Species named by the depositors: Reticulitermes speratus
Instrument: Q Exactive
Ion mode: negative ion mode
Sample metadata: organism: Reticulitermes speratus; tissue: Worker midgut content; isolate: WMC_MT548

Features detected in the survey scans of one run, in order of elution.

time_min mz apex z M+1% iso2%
26.24 454.8919 1.4e4 - - -
26.30 392.8691 1.3e4 - - -
26.36 568.8304 1.3e4 - - -
26.42 500.7836 2.1e4 - - -
26.45 547.1538 1.8e4 - - -
26.47 377.9376 1.4e4 - - -
26.51 265.8504 1.4e4 - - -
26.56 278.9022 1.5e4 - - -
26.62 520.2149 1.7e4 - - -
26.62 437.8466 1.6e4 - - -
26.62 295.0431 1.3e4 - - -
26.64 353.8552 1.4e4 - - -
26.68 491.2620 3.9e4 - - -
26.68 434.8925 1.7e4 - - -
26.68 468.8952 1.7e4 - - -
26.68 447.9227 1.5e4 - - -
26.68 698.9090 1.3e4 - - -
26.73 520.7759 1.5e4 - - -
26.78 233.9927 1.5e4 - - -
26.81 517.8319 3.0e4 - - -
26.81 257.9591 1.6e4 - - -
26.81 348.8695 1.5e4 - - -
26.83 443.8306 2.4e4 - - -
26.83 305.9171 1.7e4 - - -
26.83 568.8306 1.3e4 - - -
26.85 346.8893 2.2e4 - - -
26.85 585.8192 1.8e4 - - -
26.91 475.8482 1.8e4 - - -
26.91 459.8740 1.3e4 - - -
26.94 335.8616 2.6e4 - - -
26.94 349.8691 1.5e4 - - -
26.94 400.8360 1.4e4 - - -
26.97 597.2555 3.0e4 - - -
26.97 546.8397 2.8e4 - - -
26.97 599.2315 1.6e4 - - -
26.97 362.9335 1.5e4 - - -
26.97 292.9867 1.3e4 - - -
27.00 302.9431 1.9e4 - - -
27.00 434.1643 1.5e4 - - -
27.00 407.8256 1.3e4 - - -
27.00 337.9520 1.3e4 - - -
27.03 483.2624 1.9e4 - - -
27.03 452.8491 1.3e4 - - -
27.03 266.9681 1.3e4 - - -
27.06 613.2290 2.2e4 - - -
27.06 519.2390 1.8e4 - - -
27.06 480.8516 1.5e4 - - -
27.08 474.8352 1.9e4 - - -
27.08 387.1140 1.3e4 - - -
27.16 416.8320 1.5e4 - - -
27.18 369.3004 1.4e4 - - -
27.21 248.8996 2.2e4 - - -
27.21 609.5206 1.8e4 - - -
27.27 492.8047 1.3e4 - - -
27.30 264.8736 1.3e4 - - -
27.30 429.8760 1.3e4 - - -
27.33 307.9369 1.4e4 - - -
27.36 907.5176 2.2e4 - - -
27.36 381.8601 1.3e4 - - -
27.39 572.7884 1.8e4 - - -
27.39 414.9116 1.5e4 - - -
27.41 421.8419 1.5e4 - - -
27.44 411.3839 1.5e4 - - -
27.51 507.7991 1.4e4 - - -
27.51 404.9179 1.4e4 - - -
27.54 454.8917 1.3e4 - - -
27.54 453.8823 1.3e4 - - -
27.57 309.8555 2.5e4 - - -
27.57 550.7976 2.1e4 - - -
27.57 236.9288 2.0e4 - - -
27.57 522.4508 1.9e4 - - -
27.57 414.8603 1.4e4 - - -
27.57 340.9068 1.3e4 - - -
27.59 500.8434 2.1e4 - - -
27.59 453.8213 1.5e4 - - -
27.62 362.9333 1.3e4 - - -
27.67 311.8515 1.5e4 - - -
27.67 437.9892 1.3e4 - - -
27.70 374.8457 1.4e4 - - -
27.72 478.8525 4.2e4 - - -
27.72 539.8231 2.5e4 - - -
27.75 500.7838 1.3e4 - - -
27.77 434.8927 2.0e4 - - -
27.77 349.9441 1.9e4 - - -
27.77 261.8507 1.5e4 - - -
27.77 418.8448 1.5e4 - - -
27.77 353.8551 1.4e4 - - -
27.77 268.0070 1.3e4 - - -
27.77 429.8764 1.3e4 - - -
27.80 585.8187 1.5e4 - - -
27.83 487.8104 1.7e4 - - -
27.83 607.8119 1.3e4 - - -
27.86 374.8951 1.7e4 - - -
27.86 340.9161 1.3e4 - - -
27.88 384.8625 1.9e4 - - -
27.88 495.8436 1.4e4 - - -
27.88 243.9466 1.3e4 - - -
27.97 348.8588 3.2e4 - - -
27.97 346.1767 1.8e4 - - -
28.00 343.8934 1.7e4 - - -
28.00 432.8193 1.5e4 - - -
28.07 403.8483 3.2e4 - - -
28.07 335.8614 3.2e4 - - -
28.07 375.8431 3.0e4 - - -
28.07 426.8383 2.7e4 - - -
28.07 278.9021 2.3e4 - - -
28.07 400.8572 2.1e4 - - -
28.07 505.8011 1.9e4 - - -
28.07 608.8100 1.7e4 - - -
28.07 392.8689 1.7e4 - - -
28.07 907.5188 1.6e4 - - -
28.07 490.8097 1.3e4 - - -
28.07 424.8679 1.3e4 - - -
28.13 550.7975 1.6e4 - - -
28.15 562.8131 2.3e4 - - -
28.15 660.7085 2.1e4 - - -
28.15 492.8053 1.4e4 - - -
28.19 257.9591 1.4e4 - - -
28.19 445.8318 1.3e4 - - -
28.19 346.8727 1.3e4 - - -
28.19 348.8434 1.3e4 - - -
28.24 521.8094 1.6e4 - - -
28.24 458.8599 1.5e4 - - -
28.24 278.9870 1.3e4 - - -
28.30 563.1274 1.7e4 - - -
28.39 430.8849 1.7e4 - - -
28.42 283.9290 1.4e4 - - -
28.45 446.9044 2.2e4 - - -
28.47 451.8671 1.6e4 - - -
28.50 443.8646 1.4e4 - - -
28.56 500.7840 1.4e4 - - -
28.56 313.2382 1.4e4 - - -
28.59 530.8656 2.6e4 - - -
28.62 434.8921 2.5e4 - - -
28.62 520.7758 2.0e4 - - -
28.62 432.8195 1.5e4 - - -
28.62 489.8275 1.4e4 - - -
28.62 421.8422 1.4e4 - - -
28.62 435.8932 1.4e4 - - -
28.65 335.8616 2.9e4 - - -
28.65 426.8384 2.8e4 - - -
28.65 375.8429 2.5e4 - - -
28.65 346.8895 1.7e4 - - -
28.67 805.4863 3.7e4 1 60 -
28.73 660.7083 1.9e4 - - -
28.73 601.7940 1.4e4 - - -
28.75 592.8353 1.8e4 - - -
28.75 458.8595 1.5e4 - - -
28.75 416.8320 1.4e4 - - -
28.78 434.1641 1.4e4 - - -
28.81 316.9473 3.3e4 - - -
28.81 468.8954 2.0e4 - - -
28.81 480.9894 1.8e4 - - -
28.81 286.8740 1.6e4 - - -
28.81 468.8230 1.5e4 - - -
28.81 507.7996 1.3e4 - - -
28.81 237.9297 1.3e4 - - -
28.84 257.9930 1.8e4 - - -
28.84 480.1699 1.4e4 - - -
28.87 424.9098 1.5e4 - - -
28.87 608.8098 1.3e4 - - -
28.90 286.9696 3.6e4 - - -
28.90 409.8671 2.4e4 - - -
28.90 354.8611 1.9e4 - - -
28.90 453.8208 1.9e4 - - -
28.90 442.8820 1.8e4 - - -
28.90 425.8412 1.8e4 - - -
28.90 510.8690 1.5e4 - - -
28.90 332.8607 1.3e4 - - -
28.90 460.8562 1.3e4 - - -
28.95 468.2805 2.0e4 - - -
28.95 443.2591 1.8e4 - - -
28.95 376.9224 1.4e4 - - -
28.95 354.0608 1.3e4 - - -
28.98 596.2131 3.9e4 - - -
28.98 495.3169 3.1e4 - - -
28.98 400.8360 1.4e4 - - -
28.98 368.8889 1.3e4 - - -
29.01 495.2981 2.2e4 - - -
29.01 343.1239 1.8e4 - - -
29.01 325.8532 1.4e4 - - -
29.01 452.8483 1.4e4 - - -
29.03 831.5023 4.1e4 1 49 -
29.03 539.2649 1.4e4 - - -
29.16 416.8822 2.8e4 - - -
29.16 496.8259 1.4e4 - - -
29.16 409.0356 1.3e4 - - -
29.19 909.5337 1.5e4 - - -
29.19 292.9866 1.3e4 - - -
29.26 238.9313 1.5e4 - - -
29.29 614.8271 1.5e4 - - -
29.29 555.7973 1.3e4 - - -
29.32 368.0045 1.3e4 - - -
29.41 428.8379 1.6e4 - - -
29.44 408.8937 1.4e4 - - -
29.44 434.1643 1.4e4 - - -
29.48 437.8459 1.4e4 - - -
29.50 917.4774 1.6e4 - - -
29.50 435.8935 1.4e4 - - -
29.53 925.5044 2.6e4 1 54 -
